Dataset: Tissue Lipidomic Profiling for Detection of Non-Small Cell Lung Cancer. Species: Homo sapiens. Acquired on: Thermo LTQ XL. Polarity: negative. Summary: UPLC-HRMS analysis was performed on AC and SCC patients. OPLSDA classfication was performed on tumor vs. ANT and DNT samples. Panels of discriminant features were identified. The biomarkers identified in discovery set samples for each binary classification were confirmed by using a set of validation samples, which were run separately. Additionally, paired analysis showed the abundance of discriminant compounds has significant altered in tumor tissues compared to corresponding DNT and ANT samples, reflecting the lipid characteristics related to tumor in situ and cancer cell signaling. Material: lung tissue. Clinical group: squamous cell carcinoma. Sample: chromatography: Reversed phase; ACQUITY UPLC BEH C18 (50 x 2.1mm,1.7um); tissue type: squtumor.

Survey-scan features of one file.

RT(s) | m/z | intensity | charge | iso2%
402 | 636.482 | 2.6e5 | - | -
402 | 115.919 | 7.9e4 | - | -
402 | 179.035 | 6.9e4 | - | -
402 | 136.050 | 6.8e4 | - | -
402 | 158.974 | 6.1e4 | - | -
404 | 585.485 | 2.8e5 | - | -
404 | 316.739 | 1.5e5 | - | -
404 | 864.606 | 1.0e5 | - | -
404 | 101.287 | 8.9e4 | - | -
405 | 141.019 | 5.3e5 | - | -
405 | 558.466 | 2.2e5 | - | -
405 | 953.539 | 1.7e5 | - | -
405 | 144.065 | 7.7e4 | - | -
405 | 117.019 | 7.6e4 | - | -
405 | 134.046 | 7.6e4 | - | -
407 | 637.485 | 8.8e4 | - | -
407 | 189.007 | 5.9e4 | - | -
407 | 101.397 | 5.3e4 | - | -
408 | 885.644 | 5.4e5 | - | -
408 | 890.567 | 1.4e5 | - | -
408 | 946.604 | 1.0e5 | - | -
408 | 210.030 | 8.7e4 | - | -
408 | 219.046 | 7.3e4 | - | -
409 | 929.598 | 3.3e5 | 1 | -
409 | 689.497 | 1.5e5 | - | -
409 | 769.559 | 1.3e5 | - | -
409 | 145.003 | 8.4e4 | - | -
409 | 696.497 | 7.6e4 | - | -
410 | 886.481 | 1.8e5 | - | -
410 | 872.602 | 1.3e5 | - | -
410 | 195.030 | 9.0e4 | - | -
410 | 600.522 | 8.2e4 | - | -
410 | 752.535 | 7.7e4 | - | -
410 | 218.046 | 7.6e4 | - | -
412 | 885.476 | 1.9e5 | - | -
412 | 101.285 | 7.8e4 | - | -
412 | 188.046 | 5.8e4 | - | -
414 | 582.509 | 1.4e5 | - | -
414 | 129.054 | 8.9e4 | - | -
414 | 897.569 | 8.7e4 | - | -
414 | 163.003 | 5.7e4 | - | -
415 | 768.556 | 2.0e5 | - | -
415 | 123.007 | 8.4e4 | - | -
416 | 594.511 | 1.4e5 | - | -
416 | 326.081 | 6.8e4 | - | -
416 | 103.039 | 6.0e4 | - | -
418 | 666.494 | 1.3e5 | - | -
418 | 552.500 | 1.2e5 | - | -
418 | 818.547 | 1.1e5 | - | -
418 | 719.485 | 6.2e4 | - | -
418 | 233.047 | 5.7e4 | - | -
418 | 193.035 | 5.0e4 | - | -
419 | 864.561 | 4.6e5 | - | -
419 | 598.506 | 3.9e5 | 1 | -
419 | 736.551 | 2.1e5 | 1 | -
419 | 747.449 | 1.4e5 | - | -
419 | 588.476 | 9.5e4 | - | -
420 | 866.592 | 3.1e5 | 1 | -
420 | 928.594 | 1.4e5 | - | -
420 | 796.521 | 8.1e4 | - | -
422 | 955.615 | 1.7e5 | - | -
422 | 233.154 | 8.2e4 | - | -
422 | 814.502 | 6.2e4 | - | -
422 | 180.030 | 4.9e4 | - | -
423 | 761.553 | 1.9e5 | - | -
423 | 147.030 | 1.2e5 | - | -
423 | 615.496 | 1.1e5 | - | -
423 | 339.200 | 1.0e5 | - | -
423 | 865.562 | 9.6e4 | - | -
423 | 1089.635 | 9.4e4 | - | -
423 | 313.239 | 7.1e4 | - | -
423 | 782.497 | 5.9e4 | - | -
423 | 145.050 | 5.7e4 | - | -
423 | 224.023 | 5.3e4 | - | -
423 | 118.991 | 5.3e4 | - | -
424 | 231.931 | 4.6e5 | - | -
424 | 117.019 | 1.0e5 | - | -
424 | 191.028 | 6.9e4 | - | -
424 | 136.998 | 6.7e4 | - | -
424 | 208.026 | 6.1e4 | - | -
425 | 187.941 | 2.7e5 | - | -
425 | 211.025 | 7.5e4 | - | -
425 | 191.107 | 6.4e4 | - | -
426 | 197.066 | 7.8e4 | - | -
426 | 269.212 | 7.4e4 | - | -
426 | 189.007 | 5.9e4 | - | -
427 | 824.547 | 5.5e5 | 1 | -
427 | 132.019 | 4.6e5 | - | -
427 | 760.550 | 3.5e5 | - | -
427 | 752.561 | 1.0e5 | 1 | -
427 | 868.602 | 9.0e4 | - | -
427 | 351.074 | 7.3e4 | - | -
427 | 199.025 | 5.8e4 | - | -
427 | 131.070 | 5.2e4 | - | -
427 | 279.096 | 4.6e4 | - | -
429 | 225.041 | 9.3e4 | - | -
429 | 191.010 | 8.8e4 | - | -
429 | 894.548 | 7.3e4 | - | -
429 | 297.244 | 6.1e4 | - | -
429 | 112.998 | 4.6e4 | - | -
